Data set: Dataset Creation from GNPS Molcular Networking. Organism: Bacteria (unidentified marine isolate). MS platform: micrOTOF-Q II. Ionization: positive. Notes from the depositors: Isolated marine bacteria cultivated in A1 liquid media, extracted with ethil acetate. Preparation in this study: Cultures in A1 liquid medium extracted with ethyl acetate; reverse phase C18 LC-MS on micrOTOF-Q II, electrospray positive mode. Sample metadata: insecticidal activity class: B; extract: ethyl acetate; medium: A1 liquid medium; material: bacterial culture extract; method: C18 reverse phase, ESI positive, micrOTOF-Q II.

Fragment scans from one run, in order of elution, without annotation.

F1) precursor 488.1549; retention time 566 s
97.0877	12
103.0562	14
105.0301	18
111.0117	13
120.0421	16
134.0871	12
173.0614	38
255.0671	12
280.0962	19
284.1341	50
288.1015	54
289.1095	19
291.1280	13
293.0847	12
296.1017	12
297.0688	22
340.1329	13
342.1066	17
352.1039	12
361.0851	12
426.1809	19
456.1669	16
468.1400	19
469.1429	30
470.1579	48
485.3153	14
486.1591	100
488.1590	73

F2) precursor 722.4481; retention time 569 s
285.1080	1
310.1072	1
330.0735	1
334.1052	1
356.2106	1
360.1112	1
364.1238	1
365.1125	1
396.3221	1
437.1620	1
439.1463	2
440.1428	1
441.1671	2
442.1559	2
576.3927	2
624.1865	1
719.3522	1
720.2080	2
720.4252	49
722.4449	100

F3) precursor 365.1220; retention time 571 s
94.0232	50
103.0510	43
107.0467	43
120.0734	47
123.0795	37
131.0641	53
137.0476	37
164.0855	70
258.0902	44
260.1285	86
264.1035	55
285.0585	38
287.1107	39
290.1019	47
303.1045	39
308.1021	66
314.1432	40
317.1667	72
320.0906	37
322.2863	49
323.1051	37
334.1135	61
345.1153	36
346.1209	70
347.1443	90
348.1386	65
349.1295	90
363.2064	100

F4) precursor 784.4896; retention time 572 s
113.0566	1
133.0835	1
277.0603	1
302.0859	1
309.1968	2
330.2875	1
353.0869	1
369.0958	1
396.1478	2
397.2511	4
441.2297	2
442.2667	1
471.1448	1
487.9758	1
503.2925	1
529.3192	2
573.3387	2
680.3917	2
723.4088	2
724.4443	1
755.1549	1
767.4634	37
767.7111	2
768.4553	19
768.7548	2
769.4642	9
770.4662	1
784.4891	100

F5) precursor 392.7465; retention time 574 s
97.0695	42
109.0729	49
115.0428	35
130.0750	27
149.0559	25
151.0945	27
158.0607	30
173.0583	28
231.0469	29
263.0858	46
264.0684	53
267.0708	40
281.1008	100
283.2306	30
285.0838	38
296.0713	28
297.0927	29
314.0934	33
344.2126	26
351.1208	37
360.1172	35
362.1076	48
364.1046	27
373.1333	65
375.1200	46
377.3359	31
378.1437	28
391.1719	84

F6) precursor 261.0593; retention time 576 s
72.8788	65
92.0415	65
96.0321	44
99.0440	58
105.0673	77
106.0580	85
107.0571	100
112.0731	31
115.1372	18
115.9795	11
120.0669	73
121.0806	55
123.0755	42
144.0445	85
145.0639	73
155.0526	55
164.0373	71
259.2394	95

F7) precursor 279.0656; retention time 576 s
91.0455	15
94.0658	9
103.0498	78
105.0374	16
106.0531	17
107.0562	11
108.0730	9
109.0564	8
115.0509	25
117.0343	20
119.0406	9
122.0573	92
123.0718	16
128.0549	16
129.0718	13
130.0615	14
135.0704	9
137.0724	11
144.0515	11
145.0593	36
146.0709	9
147.0533	11
173.0591	13
174.0645	14
187.0700	14
261.0619	30
262.1804	100
263.1765	31

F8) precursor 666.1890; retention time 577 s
267.0983	3
270.0954	37
271.0950	8
272.0983	5
288.1006	9
289.1097	8
293.1899	4
294.1152	4
298.0850	4
314.0972	4
350.1015	4
353.1060	4
359.0956	6
368.1564	4
375.0341	4
410.1252	4
446.1314	3
452.1315	4
470.1361	10
475.7042	3
488.1551	21
489.1582	8
516.1552	6
517.1555	3
602.1870	12
645.1850	5
664.2067	6
666.1871	100

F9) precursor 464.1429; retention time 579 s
110.0517	10
111.0862	9
121.0685	11
264.0871	9
265.0843	35
267.0862	31
271.1014	9
287.0801	15
293.0855	9
311.0888	100
312.0901	24
336.1012	10
338.1047	12
341.1082	9
345.0905	11
358.1145	9
360.1061	12
387.1101	9
404.1198	49
405.1287	30
422.1465	9
423.1294	10
430.1230	11
445.1585	10
446.1199	55
447.1410	10
462.2116	28
464.1484	84

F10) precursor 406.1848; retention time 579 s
91.0482	5
93.0808	4
115.0529	4
116.0270	4
122.0545	4
128.0421	4
145.0624	6
147.0907	4
162.1103	4
164.0926	14
173.0612	24
174.0662	9
243.1105	12
261.0987	4
273.1445	4
284.1505	4
288.0872	5
297.0856	5
335.1035	5
344.1028	5
353.1130	12
355.0612	4
371.2046	5
388.1726	13
389.1434	5
390.1240	5
404.1649	7
406.1824	100

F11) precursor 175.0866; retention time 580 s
91.0511	32
93.0427	23
102.0457	32
103.0493	59
103.9768	14
104.0445	100
105.0599	60
107.0539	51
112.0140	28
114.0482	44
115.0146	14
117.0519	25
118.0692	59
130.0540	31
131.0632	71
131.9447	8
133.0742	29
134.0345	24
148.0775	41
175.0830	22

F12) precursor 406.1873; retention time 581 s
103.0544	9
107.0484	4
115.0504	9
117.0667	9
123.0682	3
130.0644	3
134.0632	4
164.0948	13
173.0647	30
174.0631	4
182.0677	3
243.0974	6
272.1458	4
284.1315	3
289.0955	6
295.0793	3
300.1420	5
310.0654	3
335.0854	4
364.1198	5
372.1991	3
373.1715	3
387.1327	3
388.1635	7
389.1398	5
390.1099	5
404.1929	5
406.1830	100

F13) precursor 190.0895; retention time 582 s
90.0449	19
91.0471	20
97.0508	13
103.0460	29
105.0741	18
106.0645	27
115.0519	100
116.0375	5
117.0558	31
118.0595	32
119.0122	14
125.0478	41
129.0530	29
130.0575	42
131.0359	10
134.0553	38
135.0633	43
143.1261	27
144.0165	6
144.0801	77
145.0898	11
173.0554	29

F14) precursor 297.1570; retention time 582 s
103.0548	2
104.0437	2
108.0512	2
122.0744	2
126.0417	4
128.0563	2
130.0762	1
131.0825	2
141.0747	2
145.0598	1
146.0823	2
149.1134	3
165.0582	2
181.0716	2
251.1494	2
254.1317	2
256.8647	2
265.0984	2
266.0920	1
268.0950	3
277.1091	2
279.1403	23
280.0582	2
280.1468	3
281.1195	4
294.1541	1
295.1193	20
297.1545	100

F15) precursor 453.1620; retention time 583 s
108.0768	52
115.0742	40
122.0736	44
221.0907	27
253.0366	35
267.0879	36
283.1006	27
291.0936	35
297.0791	59
306.1061	40
315.1077	37
317.0936	37
319.1168	35
343.0639	28
350.1476	28
360.1142	30
368.1463	30
378.0733	28
380.1084	33
385.0784	39
390.1694	29
408.1762	39
418.1370	49
419.1035	47
434.1408	34
436.1421	84
437.1669	42
451.1550	100

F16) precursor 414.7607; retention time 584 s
89.0568	24
98.0915	80
130.0577	49
131.0582	16
133.0835	54
173.0740	17
253.0692	18
259.0867	20
271.0872	27
272.0941	34
277.0753	33
281.1027	18
283.1698	20
297.0695	35
308.1089	17
313.1126	23
322.1254	22
339.1141	31
349.1533	18
351.1628	26
379.1427	22
380.1184	43
397.1420	24
398.1340	100
399.1311	32
409.1640	19
412.3115	84
413.1260	20

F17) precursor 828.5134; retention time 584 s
265.0851	9
265.1653	7
334.1231	8
336.0958	10
342.2409	8
352.1853	7
354.2084	9
355.2035	8
359.0519	8
365.2050	7
392.0337	9
393.1674	8
401.1282	8
406.0789	8
436.2278	13
480.0325	8
483.1430	8
521.1594	8
524.1253	9
550.1130	8
553.1146	7
556.1558	13
661.3908	8
770.2603	10
811.4700	16
812.4905	55
813.4975	8
828.5089	100

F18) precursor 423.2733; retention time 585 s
95.0392	7
107.0451	9
110.0901	13
133.0825	47
134.0833	7
260.0578	7
265.1951	7
266.0445	6
267.0555	13
272.1015	11
282.0945	10
283.1740	11
287.1563	8
300.0904	13
309.0427	7
313.1421	11
314.1375	11
317.1162	7
324.1295	8
334.0864	8
361.2585	7
379.1245	9
386.0913	8
404.1110	100
405.1124	33
406.1141	7
406.7592	7
421.1852	10

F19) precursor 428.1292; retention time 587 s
98.0955	92
107.0422	22
110.0579	23
124.1082	24
131.0815	16
133.0723	22
173.0619	44
265.0861	23
271.1335	23
281.1038	19
282.1028	24
300.1396	21
302.1018	21
319.0639	20
336.0925	24
337.0895	20
355.1779	16
364.1227	19
389.1510	22
397.1790	17
399.1338	16
409.1986	28
410.1455	38
410.2878	34
411.1205	17
412.3133	42
426.1568	42
426.2953	100

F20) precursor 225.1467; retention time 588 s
91.0506	4
93.0514	4
105.0718	5
106.0254	5
109.0950	10
114.0437	4
115.0556	100
116.0591	13
117.0597	9
121.0731	11
123.0392	4
127.9878	5
128.0546	15
129.0596	15
130.0692	13
132.0654	6
134.0721	4
140.0433	9
154.0624	94
155.0710	40
165.1330	6
168.1059	6
169.0735	4
181.0762	34
182.0847	39
183.0903	15
184.0937	5
185.0733	4

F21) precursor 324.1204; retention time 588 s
50.0386	18
91.0477	20
93.0533	16
106.9602	14
107.0577	18
121.0551	21
133.0775	22
144.0674	18
173.0560	31
258.1273	18
261.0990	14
263.1381	23
265.0785	23
267.1389	14
270.0410	15
276.1055	24
277.0874	27
278.1100	100
279.1244	32
284.0995	15
292.1285	19
294.1119	16
295.1059	51
298.1498	15
306.1037	51
307.0566	24
308.0844	32
322.1631	16

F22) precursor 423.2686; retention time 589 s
98.0057	11
98.0959	10
105.0408	13
107.0549	20
110.0696	69
123.0797	12
130.0612	30
138.0548	11
148.0932	11
173.0604	16
263.1068	10
281.1054	58
284.0989	18
286.1548	11
314.0893	55
315.1261	10
316.0953	10
317.1582	13
325.3154	12
339.1055	10
344.0629	10
376.1230	12
390.1966	20
391.1284	18
404.1130	100
405.1610	11
406.1516	17
421.1900	26

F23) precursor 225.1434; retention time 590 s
91.0478	21
96.0661	8
98.0893	8
101.0980	8
102.0457	23
103.0545	13
105.0655	11
108.0602	13
115.0506	100
116.0565	23
117.0619	13
121.0731	16
127.0559	18
128.0527	42
129.0531	30
130.0586	27
134.0740	12
140.0464	14
142.0586	12
143.0617	9
154.0632	84
155.0739	39
156.0772	12
181.0771	62
182.0843	64
196.0868	11
206.1335	9
225.1416	43

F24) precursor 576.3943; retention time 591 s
98.0926	6
126.1176	1
129.0572	1
131.0419	1
260.1571	1
287.9703	1
293.0978	1
297.1097	1
315.0918	1
325.1166	1
330.9882	1
337.0724	1
346.0961	1
352.9757	1
357.1213	1
380.3309	2
396.3194	3
398.3368	2
411.1848	1
414.3280	3
415.3565	1
422.1211	1
442.1376	1
451.1598	1
556.2220	1
558.1559	1
574.3738	5
576.3868	100

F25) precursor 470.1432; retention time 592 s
107.0093	18
130.0622	18
146.0521	30
173.0653	35
269.0528	28
282.1208	24
292.0972	37
312.1447	18
339.0934	22
344.1424	19
347.0986	25
353.1453	22
354.1094	20
360.0750	22
361.1141	27
362.1078	20
370.1316	33
398.0794	21
408.1823	20
410.0897	36
428.1967	29
434.1538	25
451.1845	48
452.1394	74
453.1368	32
454.1384	62
454.3001	24
468.1725	100

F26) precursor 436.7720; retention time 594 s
96.0797	24
133.0831	36
232.9792	23
253.0852	28
257.0976	23
269.0985	26
276.1689	23
280.0585	41
288.1294	30
289.0908	31
307.1133	32
337.0882	24
353.2172	28
364.1198	24
389.2069	30
399.1436	33
400.1413	100
401.2411	31
404.2855	36
406.1096	28
416.1376	53
418.1871	46
419.1775	55
422.1113	34
422.2922	71
424.0941	26
434.2358	60
435.1810	62

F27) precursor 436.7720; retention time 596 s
106.0595	43
108.0388	36
133.0697	42
144.0369	39
228.1947	36
265.0910	37
273.0666	46
278.0871	54
287.1042	36
294.0902	45
306.1490	59
307.1268	38
308.1046	62
311.1092	34
319.0867	35
333.1733	64
353.0976	100
354.1166	43
363.0992	38
375.1842	41
379.1860	36
387.0736	38
399.1385	82
400.1337	58
418.1665	40
419.1590	93
434.2319	42
435.1302	54

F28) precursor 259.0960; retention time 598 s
88.9797	33
94.0602	94
96.0496	64
99.0709	59
103.0517	95
105.0782	45
106.0681	64
108.0599	58
113.9261	15
114.0859	50
116.0508	53
116.9443	23
117.0465	12
118.0449	39
122.0799	100
128.0877	80
140.0425	24
141.0842	38
145.1121	36
146.0546	36
242.0911	61
254.0966	59

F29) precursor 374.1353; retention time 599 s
128.0503	3
130.0629	39
131.0626	5
145.0622	2
146.0612	2
154.0594	5
156.0762	3
158.0619	4
173.0616	16
174.0619	4
201.0526	2
283.0921	4
284.0964	2
298.1280	3
308.0984	3
310.0965	2
326.1160	4
328.1320	10
329.1364	3
337.1142	3
338.1091	8
354.1104	53
355.1103	18
356.1260	78
357.1269	17
358.1239	4
372.2244	7
374.1355	100

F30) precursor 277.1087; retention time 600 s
91.0471	13
103.0511	24
105.0318	30
106.0403	12
115.0496	26
116.0622	8
117.0673	7
121.0573	5
128.0591	20
131.0466	6
144.0596	14
145.0672	14
146.0697	11
147.0458	4
173.0652	23
174.0616	7
176.0422	6
187.0775	11
198.0660	5
233.0842	6
241.0798	7
255.0875	4
256.0948	12
257.1017	9
258.1067	7
259.0938	100
260.0963	25
275.1233	4

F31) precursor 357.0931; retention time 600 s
117.0815	7
120.0463	6
122.1044	5
130.0633	5
134.0799	6
150.0821	5
256.0879	6
257.0980	6
265.0478	100
266.0501	17
276.0984	7
280.0889	6
285.1123	5
293.0801	6
293.1712	8
294.9729	5
296.1214	6
303.1916	6
313.0912	5
315.1464	7
320.1489	5
323.0868	7
328.1305	6
337.0990	10
338.1154	9
341.0925	6
355.0994	12
355.2710	25

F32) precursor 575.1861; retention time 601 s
98.0971	3
255.0550	3
298.9616	2
299.0883	100
300.0975	14
357.0795	3
424.1003	3
545.2396	2
572.3455	4

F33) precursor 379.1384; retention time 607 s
99.0427	8
105.0571	20
109.0686	9
115.0439	14
119.0303	17
121.0673	8
130.0597	9
137.0497	40
144.0474	8
145.0623	27
155.0589	8
173.0614	100
243.1043	21
244.1082	13
260.0732	16
269.1170	10
285.1482	14
291.1024	18
298.0638	8
304.0713	15
307.0909	14
344.1103	10
351.1682	10
359.1249	15
360.1005	13
361.1382	13
363.3002	9
377.1785	46

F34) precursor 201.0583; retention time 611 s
91.0536	8
95.0504	7
95.9988	3
101.0305	2
102.0459	13
103.0510	9
104.0586	2
105.0311	27
107.0452	3
114.0437	3
115.0536	100
116.0565	15
117.0686	12
118.0616	2
120.0413	2
123.0355	3
126.0362	9
127.0556	4
130.0388	3
132.0546	2
140.0545	3
144.0638	12
145.0648	13
146.0707	5
155.0568	5
173.0596	33
174.1128	3

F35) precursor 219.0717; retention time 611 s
91.0493	17
92.0531	2
103.0508	6
105.0326	23
106.0380	3
115.0529	100
116.0582	20
117.0672	18
118.0668	2
126.0435	4
127.0535	6
128.0600	2
144.0565	23
145.0630	46
146.0712	4
147.0456	3
155.0599	6
172.0503	2
173.0613	53
174.0642	8
201.0565	5

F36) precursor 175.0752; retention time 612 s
89.0316	18
90.0335	18
91.0507	81
91.1137	6
92.0676	19
102.0714	11
103.0521	49
104.0564	9
105.0322	27
107.0366	12
109.0617	21
111.0043	10
115.0527	100
116.0584	62
117.0708	26
118.0716	32
119.0492	21
126.0251	6
127.0553	21
128.0567	16
130.0605	50
135.0792	17
136.0412	17
144.0650	20
148.0744	12
149.0803	16
172.0101	19
173.0524	18

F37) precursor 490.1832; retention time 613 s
103.0430	6
130.0645	33
131.0640	7
158.0581	8
259.0887	10
260.9809	6
270.0945	6
271.0978	9
271.9776	5
277.0996	5
282.1160	8
284.1419	6
288.1030	12
305.0869	8
319.1406	10
331.1347	6
353.0930	17
354.1028	10
365.0974	5
398.1421	14
403.0576	17
403.2149	6
444.1844	6
470.1485	11
472.1470	6
473.2070	8
484.2888	5
488.1554	100

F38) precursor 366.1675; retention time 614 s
93.0236	1
108.0460	2
117.0620	2
123.0695	1
124.0711	6
125.0765	2
130.0683	1
131.0461	1
141.0806	1
145.0578	1
146.0656	1
173.0593	10
174.0597	3
260.0930	1
262.0711	1
305.1085	1
325.0648	1
332.1094	1
333.1964	1
334.1017	2
335.0987	1
348.1610	9
348.3019	1
349.1823	1
350.1202	1
352.0983	2
364.2122	3
366.1670	100

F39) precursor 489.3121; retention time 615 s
117.0550	19
130.0610	92
133.0861	100
189.1013	19
254.1368	18
259.0951	22
274.0810	23
300.1100	30
309.1831	42
314.1288	23
334.1353	19
338.1260	19
353.1046	33
353.2084	42
368.1289	26
398.1446	30
413.1143	24
451.1242	23
455.2081	21
469.1683	36
470.1367	54
471.1527	25
472.2433	20
473.1232	22
473.2298	22
474.1989	20
485.2886	29
487.1766	77

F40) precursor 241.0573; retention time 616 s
82.0528	33
89.0384	26
91.0462	38
101.9470	8
103.0488	16
104.0563	49
105.0682	100
106.0785	30
107.0824	48
108.0776	28
109.0775	53
114.0434	37
115.0502	93
119.0395	38
121.0001	29
122.0854	67
141.9710	8
147.1321	23
157.0866	27
165.1029	30
201.0428	32

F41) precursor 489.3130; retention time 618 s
105.0275	19
115.0771	25
132.0559	22
133.0814	100
140.0314	24
173.0543	21
261.1118	23
262.0982	21
265.1170	24
271.1778	19
297.0736	20
299.1066	19
301.0901	24
309.1754	28
337.1232	19
353.0973	33
381.2226	21
397.1238	41
397.2260	27
409.1211	28
451.1250	35
455.1154	21
461.8370	23
469.1628	26
470.1429	35
471.1530	42
472.1743	27
487.1997	67

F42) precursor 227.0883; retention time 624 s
113.0377	12
114.0359	4
116.0492	2
140.0490	100
141.0512	13
166.0521	3
167.0596	7
185.0744	8

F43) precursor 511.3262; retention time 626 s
113.0555	12
122.0710	23
130.0657	7
133.0848	46
263.0869	6
280.0798	8
283.1678	10
296.0875	7
303.1466	8
309.1926	15
343.0588	6
353.2160	16
360.1162	8
371.1174	8
398.0817	6
398.2571	8
415.2535	6
416.1446	6
441.2605	8
451.1012	6
454.1393	8
463.2104	6
465.1969	8
475.1402	9
491.1292	24
492.1604	8
493.1882	9
509.1472	100

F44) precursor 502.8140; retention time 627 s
97.0489	40
125.0702	41
133.0863	53
143.0670	38
173.0614	100
271.0771	41
294.1142	40
302.1054	51
305.0904	60
310.8665	51
311.0863	40
324.1129	42
333.2016	44
364.0812	63
380.3330	52
395.1866	38
426.1478	63
435.1050	58
438.1672	50
451.1068	47
464.1254	38
483.2019	51
484.1208	94
485.2096	79
486.1797	90
487.1632	51
500.1723	41
501.2036	76

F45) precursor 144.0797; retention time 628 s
89.0416	43
91.0516	49
112.0151	31
114.0257	32
115.0494	100
117.0489	16

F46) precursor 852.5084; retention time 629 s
265.1105	3
273.0740	2
275.1076	3
300.0796	2
325.1357	2
348.1274	2
369.0798	2
387.1624	2
400.1249	2
411.4621	3
420.1233	2
427.1400	4
431.3401	3
480.1699	2
487.1580	3
509.1236	4
521.9221	2
529.0616	3
542.1224	3
642.2392	3
707.4797	2
730.1887	2
742.8115	3
828.9281	3
845.2193	3
849.0484	2
850.9125	3
852.5029	100

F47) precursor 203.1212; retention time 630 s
89.0330	2
91.0502	14
102.0436	2
103.0517	4
115.0528	69
116.0576	17
117.0598	56
118.0631	8
126.0429	3
127.0517	5
128.0521	5
129.0504	3
142.0656	4
143.0727	27
144.0804	100
145.0827	13
155.0600	6

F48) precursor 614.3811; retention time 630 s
221.1301	50
263.1072	52
270.0777	80
276.0912	42
293.0802	57
301.0930	83
303.1264	42
308.0821	41
312.0996	44
324.1983	48
349.2046	57
352.1418	47
353.0917	46
379.1223	42
383.1364	42
384.1032	56
410.0744	40
411.1031	47
416.1527	81
427.0959	41
435.1389	56
459.2747	45
472.1217	40
507.2039	45
584.1542	50
595.1396	82
598.2518	50
612.1914	100

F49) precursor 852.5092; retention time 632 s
264.0640	3
282.9798	4
292.0896	5
313.1197	6
328.1572	3
364.0657	3
379.1393	4
382.0992	4
383.1120	3
392.1036	4
393.0917	3
393.1979	3
409.1269	3
425.1393	4
485.1825	4
491.1061	4
497.1781	4
512.1709	3
523.0788	5
544.1586	4
717.0280	3
770.9943	5
791.8600	4
801.2183	3
850.0218	4
850.3265	4
850.5642	4
852.5068	100

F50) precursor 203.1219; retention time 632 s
89.0337	2
91.0496	10
102.0465	3
103.0529	4
115.0528	67
116.0569	18
117.0604	46
118.0634	8
127.0518	5
128.0521	5
129.0519	3
142.0644	5
143.0721	24
144.0798	100
145.0818	11
155.0608	5

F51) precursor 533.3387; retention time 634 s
121.0960	30
126.0499	31
133.0809	86
259.1193	32
265.0807	34
280.1012	33
287.0962	36
297.0776	34
316.1626	66
324.1363	42
339.0794	38
353.1006	31
353.2133	100
354.1136	38
374.1227	36
375.0981	30
378.1006	32
390.1746	38
397.1099	31
397.2351	43
425.1340	34
483.1382	55
493.6891	31
496.1448	40
514.1857	50
515.1828	50
517.1440	56
531.1902	96
